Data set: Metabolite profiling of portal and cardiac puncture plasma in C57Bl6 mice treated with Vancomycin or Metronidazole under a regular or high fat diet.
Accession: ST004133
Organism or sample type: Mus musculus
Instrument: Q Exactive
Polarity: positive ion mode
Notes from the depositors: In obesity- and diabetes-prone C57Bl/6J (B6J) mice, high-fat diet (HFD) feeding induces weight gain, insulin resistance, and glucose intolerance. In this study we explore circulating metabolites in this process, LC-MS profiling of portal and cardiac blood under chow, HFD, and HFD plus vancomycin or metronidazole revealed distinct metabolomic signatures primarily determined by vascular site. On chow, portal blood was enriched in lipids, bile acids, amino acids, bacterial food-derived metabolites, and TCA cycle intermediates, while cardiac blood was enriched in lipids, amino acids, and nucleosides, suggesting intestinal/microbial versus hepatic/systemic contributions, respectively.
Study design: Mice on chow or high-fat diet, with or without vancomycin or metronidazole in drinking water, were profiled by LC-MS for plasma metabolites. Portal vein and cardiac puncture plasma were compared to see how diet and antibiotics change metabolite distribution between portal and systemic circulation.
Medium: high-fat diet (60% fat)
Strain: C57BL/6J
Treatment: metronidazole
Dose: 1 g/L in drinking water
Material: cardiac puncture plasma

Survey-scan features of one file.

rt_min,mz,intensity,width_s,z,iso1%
5.65,162.075,2.9e5,2,-,-
5.65,366.099,2.6e5,2,-,-
5.65,173.091,6.1e5,5,1,10
5.65,581.329,3.1e5,3,1,39
5.65,759.600,2.2e5,3,-,-
5.65,520.034,2.2e5,5,3,47
5.66,74.096,2.5e6,7,-,-
5.66,185.127,4.7e5,4,-,-
5.66,730.568,1.4e6,3,1,48
5.66,226.142,2.0e5,6,-,-
5.66,732.583,6.6e5,3,1,46
5.66,136.111,3.2e5,5,-,-
5.66,135.101,2.6e5,36,-,-
5.67,571.425,3.1e5,3,-,-
5.67,519.699,2.1e5,7,-,-
5.67,348.323,2.3e5,7,1,31
5.68,716.516,3.0e6,3,1,44
5.68,677.241,5.7e5,6,1,36
5.68,270.313,5.6e5,4,-,-
5.68,690.474,2.2e5,8,-,-
5.68,335.092,1.9e5,3,-,-
5.68,702.536,2.9e5,3,1,55
5.68,704.552,2.4e5,3,-,-
5.68,571.926,1.9e5,3,2,46
5.70,98.511,7.7e5,3,-,-
5.70,80.024,1.6e6,5,-,-
5.71,340.354,1.7e6,5,1,23
5.72,374.339,4.4e5,4,-,-
5.73,81.017,3.4e6,14,-,-
5.73,231.082,2.3e5,11,-,-
5.74,468.438,5.1e5,3,1,36
5.74,361.271,2.7e5,3,1,30
5.74,74.096,2.8e6,4,-,-
5.74,124.086,2.7e5,4,-,-
5.75,262.178,3.2e5,7,-,-
5.75,130.158,1.7e6,6,-,-
5.75,157.060,7.2e5,4,1,8
5.75,254.158,2.9e5,12,-,-
5.76,242.282,2.7e5,4,1,20
5.77,80.020,5.2e5,16,-,-
5.77,417.072,3.3e5,3,1,16
5.77,256.298,2.4e5,5,-,-
5.77,130.158,2.0e6,1,-,-
5.77,534.374,2.1e5,7,-,-
5.78,368.422,3.4e6,3,1,27
5.78,440.407,9.8e5,3,-,-
5.78,365.241,2.0e5,4,1,32
5.79,130.158,2.3e6,1,-,-
5.79,441.410,2.9e5,4,-,-
5.80,346.308,1.7e6,4,1,26
5.80,184.107,4.4e5,4,1,8
5.80,122.096,3.6e5,61,-,-
5.80,516.191,2.5e5,3,1,32
5.80,74.096,3.0e6,3,-,-
5.80,110.019,1.3e6,2,-,-
5.80,173.091,1.2e6,4,1,7
5.80,312.324,3.6e5,7,1,25
5.80,258.107,3.2e5,5,1,17
5.80,155.081,2.9e5,4,-,-
5.81,112.050,3.5e5,5,1,5
5.81,286.308,2.4e5,3,1,18
5.81,130.158,3.0e6,1,-,-
5.81,228.267,1.9e6,4,1,19
5.81,214.252,4.0e5,4,1,17
5.82,342.370,9.2e5,5,1,25
5.82,593.940,2.2e5,3,-,-
5.82,270.313,2.0e5,3,-,-
5.82,340.391,7.2e5,3,1,28
5.83,139.049,1.4e6,1,-,-
5.83,172.955,1.1e6,13,1,4
5.83,138.995,6.2e5,12,-,-
5.83,213.982,2.6e5,5,-,-
5.83,110.019,2.3e6,6,-,-
5.83,98.511,1.0e6,7,-,-
5.83,180.989,8.9e5,14,1,7
5.83,113.963,4.8e5,6,-,-
5.83,140.995,3.6e5,6,-,-
5.83,593.438,3.1e5,4,-,-
5.83,131.929,2.5e5,9,-,-
5.83,372.240,2.3e5,3,1,39
5.83,328.913,2.3e5,3,-,-
5.83,287.887,2.3e5,3,-,-
5.83,110.521,2.2e5,2,-,-
5.84,159.968,2.0e6,7,1,3
5.84,186.980,9.0e5,4,-,-
5.84,224.010,5.5e5,17,1,10
5.84,139.962,4.1e5,5,-,-
5.84,97.968,2.6e5,5,-,-
5.84,181.987,5.9e5,6,1,13
5.84,139.987,4.1e5,4,-,-
5.84,111.020,4.1e5,5,-,-
5.84,131.533,3.9e5,3,-,-
5.84,140.961,2.6e5,9,-,-
5.84,358.225,2.2e5,3,1,30
5.85,388.251,1.6e6,5,1,17
5.85,603.289,2.0e5,3,1,49
5.86,166.071,1.4e6,3,1,8
5.86,472.272,7.8e5,7,-,-
5.86,196.153,3.0e5,26,-,-
5.86,139.049,2.8e6,3,1,6
5.86,258.277,7.2e5,3,1,17
5.86,83.060,6.0e5,24,-,-
5.86,272.256,4.1e5,3,1,17
5.86,173.077,2.8e5,21,-,-
5.86,337.209,2.4e5,4,1,23
5.87,245.184,5.7e5,7,1,16
5.87,203.052,2.9e5,3,-,-
5.88,242.283,4.0e5,3,1,20
5.88,186.221,1.3e6,4,1,12
5.88,312.360,8.5e5,3,-,-
5.89,200.236,1.9e6,4,1,15
5.89,318.277,4.3e5,5,1,25
5.89,300.287,3.0e5,3,-,-
5.89,328.318,2.4e5,3,1,20
5.90,244.077,2.9e5,5,1,9
5.90,169.075,3.5e5,3,1,12
5.91,348.323,7.0e5,6,1,28
5.91,430.386,4.5e5,3,1,35
5.93,570.116,3.3e6,3,1,27
5.93,156.076,1.3e6,5,1,7
5.93,323.194,7.4e5,3,1,18
5.93,226.142,2.5e5,6,-,-
5.94,284.329,7.2e5,3,1,22
5.95,130.158,3.5e6,1,-,-
5.95,112.050,1.2e6,1,-,-
5.95,110.019,1.1e6,4,-,-
5.95,150.127,2.1e5,4,1,10
5.95,560.323,2.1e5,6,-,-
5.95,200.091,1.9e5,8,-,-
5.95,230.246,1.3e6,3,1,17
5.95,216.031,1.0e6,4,1,9
5.95,163.132,6.7e5,69,-,-
5.95,369.136,3.9e5,3,-,-
5.95,186.050,3.3e5,5,-,-
5.95,162.075,3.3e5,1,-,-
5.95,224.111,2.0e5,4,-,-
5.95,459.199,1.9e5,3,1,32
5.95,231.169,1.2e6,6,1,14
5.95,331.036,8.1e5,4,-,-
5.95,615.450,2.6e5,4,1,33
5.95,617.102,2.5e5,3,1,26
5.96,362.974,3.0e5,4,1,13
5.96,402.355,3.2e5,3,1,27
5.97,278.246,2.6e5,3,1,19
5.98,87.055,3.2e5,16,-,-
5.98,150.054,2.7e5,3,-,-
5.98,172.205,2.6e5,4,-,-
5.98,135.101,2.3e5,30,-,-
5.99,339.204,5.6e5,3,1,24
5.99,314.303,2.7e5,3,1,20
5.99,102.127,6.7e5,27,-,-
6.00,218.047,1.3e6,4,1,8
6.00,129.065,1.0e6,4,1,5
6.00,98.511,4.7e5,3,-,-
6.00,626.153,2.2e5,4,1,31
6.00,509.157,2.8e5,3,1,25
6.01,110.019,9.0e5,1,-,-
6.02,630.165,4.4e5,2,1,31
6.02,391.281,2.4e5,65,-,-
6.03,266.073,2.5e6,3,-,-
6.03,463.812,4.2e5,3,-,-
6.03,182.189,3.5e5,4,1,16
6.03,584.287,2.3e5,3,1,39
6.03,353.220,1.6e6,3,1,25
6.03,465.811,1.3e6,3,1,16
6.03,186.221,4.9e5,4,1,11
6.03,469.807,4.0e5,3,-,-
6.04,467.809,1.4e6,3,-,-
6.04,103.053,3.5e5,3,-,-
6.04,388.058,2.9e5,2,-,-
6.04,267.076,2.7e5,3,-,-
6.04,487.006,5.3e5,4,1,28
6.04,355.120,3.4e5,3,1,28
6.04,388.105,2.8e5,3,-,-
6.05,139.020,6.4e5,3,-,-
6.05,391.071,4.9e5,3,1,26
6.05,98.511,4.6e5,2,-,-
6.05,306.240,2.6e5,2,-,-
6.05,167.014,2.2e5,2,-,-
6.05,773.154,1.8e6,3,1,39
6.05,409.063,1.1e6,3,1,18
6.05,96.769,6.7e5,3,-,-
6.05,193.099,2.6e5,3,-,-
6.06,202.215,5.8e5,3,1,9
6.06,425.037,3.5e5,3,-,-
6.07,510.690,2.1e5,4,-,-
6.07,110.019,1.1e6,8,-,-
6.07,611.530,3.3e5,2,1,42
6.07,168.122,2.0e5,7,-,-
6.07,302.212,2.1e6,2,1,16
6.07,579.212,2.3e5,2,-,-
6.07,157.169,1.9e5,3,-,-
6.08,171.148,4.9e5,69,-,-
6.08,223.987,3.1e5,37,-,-
6.08,597.516,2.6e5,2,-,-
6.08,544.378,1.9e5,1,-,-
6.08,420.175,3.9e5,2,-,-
6.08,171.185,2.8e5,8,-,-
6.08,637.463,2.7e5,4,-,-
6.08,139.122,2.4e5,8,-,-
6.09,196.153,2.0e5,6,-,-
6.09,250.078,1.2e6,5,1,12
6.09,231.115,7.0e5,60,1,13
6.09,143.153,2.1e5,7,-,-
6.10,198.184,5.3e5,59,-,-
6.10,256.174,2.2e5,6,-,-
6.11,202.052,6.1e5,4,1,9
6.11,300.197,1.8e6,4,1,17
6.11,432.277,1.5e6,5,1,20
6.11,430.227,5.5e5,4,1,21
6.12,628.323,5.9e5,5,1,28
6.12,150.127,4.7e5,4,1,13
6.12,300.287,4.0e5,6,1,20
6.13,228.096,1.7e6,5,1,10
6.13,162.075,2.6e5,1,-,-
6.13,274.089,5.7e5,4,1,13
6.13,101.070,4.7e5,8,-,-
6.13,75.099,2.5e5,7,-,-
6.14,81.017,1.9e6,5,1,2
6.14,173.106,1.9e6,3,1,12
6.14,516.298,1.3e6,6,-,-
6.14,102.127,9.4e5,9,-,-
6.14,173.077,3.4e5,5,-,-
6.14,477.167,2.4e5,3,1,36
6.14,521.254,2.3e5,4,-,-
6.14,124.086,5.6e5,26,-,-
6.14,206.080,3.9e5,3,-,-
6.15,245.087,2.6e5,3,-,-
6.15,103.955,1.9e5,3,-,-
6.15,517.302,3.9e5,5,-,-
6.15,360.147,3.1e5,4,1,15
6.15,276.197,2.0e5,3,-,-
6.16,124.075,3.1e5,3,-,-
6.16,292.225,2.5e5,3,-,-
6.16,187.143,2.4e5,2,-,-
6.16,121.965,2.0e5,7,-,-
6.17,110.019,8.1e5,2,-,-
6.18,264.078,7.8e5,3,-,-
6.18,475.205,2.0e5,2,-,-
6.18,167.153,1.9e5,25,-,-
6.19,365.102,2.9e6,3,1,14
6.19,86.059,7.7e5,3,-,-
6.19,398.161,2.7e5,1,-,-
6.19,238.051,2.3e5,1,-,-
6.19,343.121,1.9e6,2,-,-
6.19,255.078,1.8e6,2,1,10
6.19,354.135,8.6e5,2,-,-
6.19,546.162,7.3e5,1,-,-
6.19,253.116,6.6e5,2,-,-
6.19,79.022,6.6e5,2,-,-
6.19,353.097,4.0e5,1,-,-
6.19,232.062,2.0e6,3,-,-
6.19,474.202,1.2e6,2,-,-
6.19,171.075,5.2e5,1,-,-
6.20,206.033,1.2e6,1,-,-
6.20,78.045,9.6e5,2,-,-
6.20,77.037,8.5e5,3,-,-
6.21,369.381,1.4e6,1,-,-
6.21,123.060,1.1e6,5,-,-
6.21,220.965,8.6e5,1,-,-
6.22,544.240,1.6e6,3,-,-
6.22,197.908,1.3e6,2,-,-
6.22,118.064,2.8e6,3,-,-
6.22,230.043,2.0e6,4,-,-
6.22,105.064,1.7e6,5,-,-
6.23,107.048,1.8e6,2,-,-
6.23,208.042,2.0e6,2,-,-
6.23,639.966,1.0e6,1,-,-
6.23,91.053,1.9e6,3,-,-
6.23,418.131,8.7e5,2,-,-
6.24,159.988,2.1e6,2,-,-
6.25,160.045,7.0e5,3,-,-
6.26,144.080,2.0e6,3,-,-
6.26,188.021,1.3e6,4,-,-
6.26,120.056,9.4e5,4,-,-
6.26,126.065,9.3e5,2,-,-
6.27,159.986,1.8e6,4,-,-
6.27,331.066,1.8e6,4,-,-
6.29,376.048,2.9e6,3,-,-
6.29,143.048,1.0e6,2,-,-
6.29,127.021,2.4e6,3,-,-
6.29,127.018,1.3e6,3,-,-
6.29,773.069,1.2e6,2,-,-
6.29,503.058,9.3e5,2,-,-
6.29,429.967,9.1e5,2,-,-
6.30,108.011,2.8e6,3,-,-
6.30,216.084,7.1e5,18,-,-
6.30,304.954,6.4e5,1,-,-
6.30,360.072,5.5e5,1,-,-
6.30,167.047,2.6e6,4,-,-
6.30,110.019,7.8e5,10,-,-
6.30,130.158,7.4e5,8,-,-
6.30,628.071,6.4e5,1,-,-
6.30,319.108,6.3e5,3,-,-
6.30,309.178,5.1e5,2,-,-
6.30,466.326,4.4e5,1,-,-
6.31,398.030,1.5e6,3,-,-
6.31,523.045,1.1e6,3,-,-
6.31,273.017,9.2e5,3,-,-
6.31,345.980,4.8e5,2,-,-
6.32,220.966,1.4e6,3,-,-
6.32,133.060,8.1e5,4,-,-
6.32,261.992,4.6e5,3,-,-
6.32,467.294,3.5e5,3,-,-
6.32,87.055,2.8e5,1,-,-
6.32,100.075,2.4e5,7,-,-
6.32,464.311,2.2e5,1,-,-
6.32,503.293,1.1e6,2,-,-
6.32,163.132,7.2e5,18,-,-
6.32,341.081,5.5e5,2,-,-
6.32,286.272,5.4e5,3,-,-
6.32,391.281,2.8e5,7,-,-
6.32,240.179,2.6e5,2,-,-
6.33,169.985,8.0e5,3,-,-
6.33,239.147,4.8e5,10,-,-
6.33,451.087,3.9e5,3,-,-
6.33,524.272,2.5e5,1,-,-
6.33,331.121,2.3e5,3,-,-
6.33,100.111,2.2e5,5,-,-
6.33,128.070,2.1e5,3,-,-
6.33,81.017,1.4e6,18,-,-
6.33,388.130,3.2e5,2,-,-
6.34,146.979,1.2e6,6,-,-
6.34,257.093,6.3e5,3,-,-
6.34,199.041,4.0e5,3,-,-
6.34,83.060,4.0e5,4,-,-
6.34,143.081,2.8e5,2,-,-
6.34,173.164,1.0e6,3,-,-
6.34,151.096,6.1e5,11,-,-
6.34,132.101,5.6e5,3,-,-
6.34,457.310,3.5e5,3,1,44
6.34,139.122,3.0e5,4,-,-
6.34,387.081,2.7e5,6,-,-
6.34,130.060,2.1e5,3,-,-
6.34,126.054,2.0e5,2,-,-
6.34,123.091,1.9e5,5,-,-
6.35,141.958,1.7e6,5,-,-
6.35,423.268,1.0e6,3,1,20
6.35,141.065,3.2e5,3,-,-
6.35,180.989,2.5e5,4,-,-
6.35,439.298,1.9e5,1,-,-
6.35,136.111,2.7e6,3,1,11
6.35,476.303,1.5e6,4,-,-
6.35,360.147,3.1e5,4,-,-
6.35,186.980,3.0e5,2,-,-
6.35,223.987,2.4e5,4,-,-
6.35,224.010,2.3e5,1,-,-
6.35,138.994,2.2e5,2,-,-
6.35,245.068,2.1e5,3,-,-
6.35,168.122,1.9e5,3,-,-
6.36,195.122,9.6e5,17,1,15
6.36,159.968,5.5e5,6,-,-
6.36,605.918,2.8e5,2,2,64
6.36,98.511,2.8e5,2,-,-
6.36,204.026,2.1e5,3,-,-
6.36,220.107,2.1e5,2,-,-
6.36,327.065,2.8e6,4,1,12
6.36,438.295,5.3e5,3,-,-
6.36,349.119,4.6e5,3,1,11
6.36,198.184,4.4e5,17,-,-
6.36,140.999,3.6e5,11,-,-
6.36,230.063,2.1e5,5,-,-
6.36,259.073,2.0e5,3,-,-
6.36,477.307,3.8e5,3,-,-
6.36,135.101,2.4e5,19,-,-
6.36,256.174,1.9e5,6,-,-
6.37,103.053,2.8e5,3,-,-
6.37,114.091,1.9e5,4,-,-
6.37,548.272,5.0e5,3,-,-
6.37,171.185,3.7e5,18,-,-
6.38,455.331,3.1e5,2,-,-
6.38,394.182,2.1e5,2,-,-
6.38,479.293,1.1e6,3,-,-
6.38,365.103,3.9e5,7,-,-
6.38,255.078,2.3e5,3,-,-
6.39,560.324,1.6e6,6,1,32
6.39,150.127,1.4e6,4,1,10
6.39,338.023,7.0e5,5,1,18
6.39,183.068,6.6e5,4,-,-
6.39,217.103,2.7e5,6,-,-
6.39,281.111,2.0e6,3,1,13
6.39,504.304,6.9e5,3,-,-
6.39,83.060,4.3e5,13,-,-
6.39,524.272,4.0e5,3,1,52
6.39,457.015,3.1e5,4,-,-
6.39,604.642,2.2e5,2,-,-
6.39,427.074,2.1e5,3,-,-
6.40,226.052,3.4e6,5,-,-
6.40,296.093,5.2e5,2,1,11
6.40,329.533,3.2e5,4,-,-
6.40,103.053,2.9e5,2,-,-
6.40,615.131,2.4e5,3,-,-
6.40,121.064,1.3e6,3,1,11
6.40,626.122,6.6e5,4,-,-
6.40,514.610,3.1e5,2,-,-
6.40,220.062,2.1e5,3,-,-
6.40,244.082,1.5e6,5,-,-
6.40,138.091,6.8e5,4,-,-
6.40,316.209,1.9e5,2,-,-
6.41,565.279,6.5e5,4,1,22
